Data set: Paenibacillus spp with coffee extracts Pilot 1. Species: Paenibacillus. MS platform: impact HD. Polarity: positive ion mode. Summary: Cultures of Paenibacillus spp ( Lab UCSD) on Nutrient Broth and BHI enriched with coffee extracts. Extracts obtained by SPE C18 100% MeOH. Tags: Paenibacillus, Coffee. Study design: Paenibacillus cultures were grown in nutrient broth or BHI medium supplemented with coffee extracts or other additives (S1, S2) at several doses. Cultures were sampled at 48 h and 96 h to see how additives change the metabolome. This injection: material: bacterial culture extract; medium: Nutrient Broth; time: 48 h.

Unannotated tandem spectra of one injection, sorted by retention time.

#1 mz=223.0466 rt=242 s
210.9922	13
209.9963	17
208.9940	100
207.0141	60
192.9785	12
191.9822	12
190.9815	64
169.0143	14
151.0017	12
110.0435	30

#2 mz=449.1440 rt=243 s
393.0775	47
338.0165	21
337.0145	100
195.0679	13
129.0772	13
120.0540	22
110.0436	40
86.0653	13
84.0493	13
70.0307	10

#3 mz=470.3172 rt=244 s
255.2022	29
254.1962	100
195.0669	10
142.0621	40
136.0509	9
129.0775	27
120.0548	17
110.0426	28
84.0496	18
70.0314	15

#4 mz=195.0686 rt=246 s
195.0686	26
154.0518	5
138.0418	100
123.0161	16
110.0435	31
109.0114	6
83.0291	7
70.0313	4

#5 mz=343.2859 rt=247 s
241.2202	24
240.2169	100
183.1539	6
175.0995	7
129.0757	12
120.0526	11
110.0430	33
86.0663	11
84.0489	11
70.0314	13

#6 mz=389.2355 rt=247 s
188.0502	100
146.0356	74
144.0567	49
132.0553	63
129.0766	42
120.0542	63
112.0580	32
110.0435	72
84.0495	33
70.0317	31

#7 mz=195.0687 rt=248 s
195.0686	26
154.0510	5
138.0418	100
123.0166	18
110.0435	26
109.0114	4
83.0288	8

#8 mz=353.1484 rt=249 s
353.1481	100
157.0874	11
136.0533	15
129.0767	23
120.0538	37
110.0437	46
98.9464	12
86.0651	28
84.0494	26
70.0318	17

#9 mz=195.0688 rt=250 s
195.0687	26
154.0513	5
139.0443	5
138.0416	100
123.0165	17
110.0438	28
83.0290	9

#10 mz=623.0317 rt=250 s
623.0317	84
558.0143	33
540.0038	100
477.9846	38
475.9896	24
455.9823	20
415.9669	14
413.9706	15
393.9628	26
331.9444	13

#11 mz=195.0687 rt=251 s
195.0681	29
139.0446	5
138.0416	100
123.0163	18
110.0436	30
109.0124	6
98.0304	5
83.0291	9

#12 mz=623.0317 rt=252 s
623.0309	85
558.0152	33
540.0038	100
477.9854	38
475.9894	23
455.9822	19
415.9659	15
413.9699	15
393.9637	23
331.9445	12

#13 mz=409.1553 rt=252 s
409.1550	100
254.1943	10
175.0965	5
136.0517	8
129.0774	12
120.0541	11
110.0438	18
86.0651	5
84.0499	15
70.0312	9

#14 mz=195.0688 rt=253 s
195.0688	27
154.0507	5
138.0415	100
124.0874	5
123.0165	18
110.0433	32
83.0288	8

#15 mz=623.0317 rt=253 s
623.0317	82
558.0154	31
540.0033	100
477.9861	38
475.9903	22
455.9819	20
415.9662	14
413.9707	13
393.9631	20
331.9440	12

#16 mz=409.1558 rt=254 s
409.1552	100
254.1971	61
241.1395	18
231.1084	9
156.0521	8
142.0630	39
136.0521	8
129.0781	17
110.0434	23
84.0501	10

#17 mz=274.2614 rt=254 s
274.2599	100
256.2476	27
235.1525	12
191.0677	10
110.0442	19
106.0573	10
91.0243	10
88.0455	12
84.0493	20
70.0318	12

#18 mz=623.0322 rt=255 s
623.0315	89
558.0145	33
540.0033	100
477.9853	39
475.9896	24
455.9819	22
415.9665	14
413.9706	14
393.9638	26
331.9438	15

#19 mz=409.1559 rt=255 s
409.1566	21
254.1969	99
241.1413	17
142.0625	100
136.0518	9
129.0770	12
120.0547	13
110.0436	25
84.0493	9
70.0322	10

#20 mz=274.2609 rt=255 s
274.2603	100
256.2475	16
205.0824	9
191.0659	8
130.0382	9
110.0429	25
106.0579	16
98.9453	10
88.0444	13
84.0514	12

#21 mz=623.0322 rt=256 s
623.0319	76
558.0148	32
540.0042	100
477.9855	35
475.9897	23
455.9826	22
415.9656	14
413.9705	17
393.9635	25
331.9441	14

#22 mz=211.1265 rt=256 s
211.1265	56
183.1279	29
155.1370	12
154.0515	76
138.1029	100
114.0641	37
110.0424	53
98.0314	67
86.0655	20
70.0318	62

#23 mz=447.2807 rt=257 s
447.2797	5
275.1256	19
255.2001	19
254.1964	100
143.0660	9
142.0624	78
129.0769	6
120.0529	5
110.0438	7
70.0324	7

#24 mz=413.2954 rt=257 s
256.2127	15
255.2012	19
254.1980	100
241.1383	22
144.0784	34
142.0618	78
120.0536	14
110.0439	16
84.0482	20
70.0310	12

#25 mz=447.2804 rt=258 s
275.1265	14
255.1988	22
254.1974	100
144.0779	13
143.0644	9
142.0622	85
129.0779	9
110.0428	12
84.0492	8
70.0312	8

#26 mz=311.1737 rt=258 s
237.0959	16
210.1060	14
209.1001	100
191.0881	25
153.0323	28
129.0772	13
120.0546	11
111.0166	12
110.0438	28
98.9463	12

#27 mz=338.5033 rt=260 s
292.9773	21
244.1502	34
165.0318	27
147.0899	22
136.0506	59
129.0764	36
120.0539	30
110.0432	100
84.0490	27
70.0314	25

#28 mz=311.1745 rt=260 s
266.1142	30
248.1005	19
213.0478	12
209.0992	19
185.0512	100
167.0389	46
112.0584	10
110.0439	31
98.9462	12
84.0508	24

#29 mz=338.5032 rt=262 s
274.9609	20
244.1502	46
165.0329	46
136.0513	64
130.0606	22
129.0765	39
120.0549	37
110.0438	100
84.0494	32
70.0310	33

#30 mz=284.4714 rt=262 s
253.1152	12
235.1004	19
231.1097	11
211.1009	23
156.0558	25
129.0764	26
120.0548	12
112.0574	12
110.0433	100
70.0318	32
